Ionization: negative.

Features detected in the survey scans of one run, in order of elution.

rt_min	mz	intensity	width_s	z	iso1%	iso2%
12.19	391.983	4.4e4	31	-	-	-
12.19	158.925	4.1e4	22	-	-	-
12.22	252.461	1.3e5	17	-	-	-
12.22	402.996	9.0e4	20	-	-	-
12.22	118.942	8.1e4	19	-	-	-
12.22	194.928	6.4e4	11	-	-	-
12.24	390.037	1.2e5	14	-	-	-
12.24	442.018	3.1e5	20	-	-	-
12.24	304.983	2.5e5	10	-	-	-
12.24	390.982	2.4e5	46	-	-	-
12.24	293.052	1.7e5	20	-	-	-
12.24	217.036	1.6e5	19	-	-	-
12.24	362.085	1.2e5	14	1	16	-
12.24	389.986	7.1e4	37	-	-	-
12.24	216.910	6.5e4	11	-	-	-
12.24	272.993	4.8e4	9	-	-	-
12.24	275.093	4.5e4	14	-	-	-
12.27	174.041	3.1e5	15	1	9	-
12.27	138.971	6.4e4	15	-	-	-
12.27	135.025	4.5e4	19	-	-	-
12.27	463.005	4.2e4	9	-	-	-
12.29	290.968	1.4e5	15	-	-	-
12.29	246.026	7.4e4	12	-	-	-
12.29	388.967	5.1e4	32	1	12	-
12.32	171.067	6.0e4	402	-	-	-
12.35	137.025	6.4e4	275	-	-	-
12.35	305.063	4.8e4	6	-	-	-
12.35	304.068	4.6e4	32	-	-	-
12.37	372.972	1.2e5	17	-	-	-
12.37	191.010	6.9e4	9	-	-	-
12.37	195.989	4.4e4	15	-	-	-
12.37	190.952	3.9e4	6	-	-	-
12.39	351.058	9.2e4	20	-	-	-
12.40	87.009	4.5e5	183	-	-	-
12.40	294.994	1.6e5	15	1	3	-
12.40	360.972	6.0e4	19	-	-	-
12.40	262.057	5.3e4	14	-	-	-
12.43	191.013	6.9e4	9	-	-	-
12.43	321.047	6.8e4	35	1	18	-
12.43	191.012	6.7e4	14	-	-	-
12.43	252.468	5.2e4	17	-	-	-
12.43	191.091	4.4e4	12	-	-	-
12.47	604.072	1.4e5	14	1	37	-
12.47	505.944	4.2e4	19	-	-	-
12.48	481.978	3.3e5	20	-	-	-
12.48	483.973	1.3e5	17	1	18	-
12.48	112.012	6.3e4	40	-	-	-
12.48	259.010	6.0e4	16	-	-	-
12.48	277.021	5.8e4	17	-	-	-
12.48	205.036	5.5e4	17	-	-	-
12.48	354.062	4.8e4	14	-	-	-
12.48	191.029	4.5e4	11	-	-	-
12.50	482.976	2.4e5	20	-	-	-
12.50	607.062	4.4e4	13	-	-	-
12.50	251.470	9.3e4	14	-	-	-
12.50	251.969	8.7e4	17	-	-	-
12.50	504.945	6.1e4	25	-	-	-
12.52	503.945	4.7e4	20	-	-	-
12.53	369.000	1.2e5	19	1	10	-
12.58	112.988	3.2e5	91	-	-	-
12.58	333.047	2.5e5	27	1	12	-
12.58	367.053	1.9e5	68	-	-	-
12.58	305.052	7.7e4	31	-	-	-
12.58	344.979	6.2e4	21	-	-	-
12.58	453.089	4.4e4	21	-	-	-
12.58	277.057	4.2e4	25	-	-	-
12.61	360.058	4.5e5	27	-	-	-
12.61	186.041	3.1e5	28	-	-	-
12.61	71.014	2.5e5	162	-	-	-
12.61	74.025	2.0e5	164	-	-	-
12.61	337.042	1.7e5	14	-	-	-
12.61	197.007	9.3e4	25	-	-	-
12.61	385.063	9.1e4	56	-	-	-
12.61	174.965	6.0e4	11	-	-	-
12.61	213.187	4.0e4	312	-	-	-
12.61	100.012	4.0e4	159	-	-	-
12.63	380.053	1.0e5	14	-	-	-
12.63	402.047	9.3e4	14	-	-	-
12.63	175.086	6.9e4	11	-	-	-
12.63	424.039	4.9e4	20	-	-	-
12.65	304.097	4.9e4	14	-	-	-
12.65	230.987	4.7e4	18	-	-	-
12.66	495.027	1.7e5	9	1	22	-
12.66	287.053	1.5e5	14	-	-	-
12.66	130.033	1.5e5	12	-	-	-
12.66	261.073	1.1e5	12	1	6	-
12.66	174.017	5.8e4	22	-	-	-
12.66	287.065	5.4e4	14	-	-	-
12.68	381.049	3.9e5	15	1	12	-
12.68	609.169	3.5e5	9	1	31	7
12.68	305.076	2.3e5	14	-	-	-
12.68	363.038	1.3e5	16	-	-	-
12.68	361.062	6.5e4	24	1	22	-
12.68	327.066	5.3e4	14	-	-	-
12.68	512.101	4.0e4	14	-	-	-
12.68	552.096	3.0e5	10	1	21	8
12.68	574.080	2.3e5	12	1	21	-
12.68	631.151	2.0e5	11	1	33	9
12.68	402.057	1.5e5	14	-	-	-
12.68	243.063	1.4e5	11	-	-	-
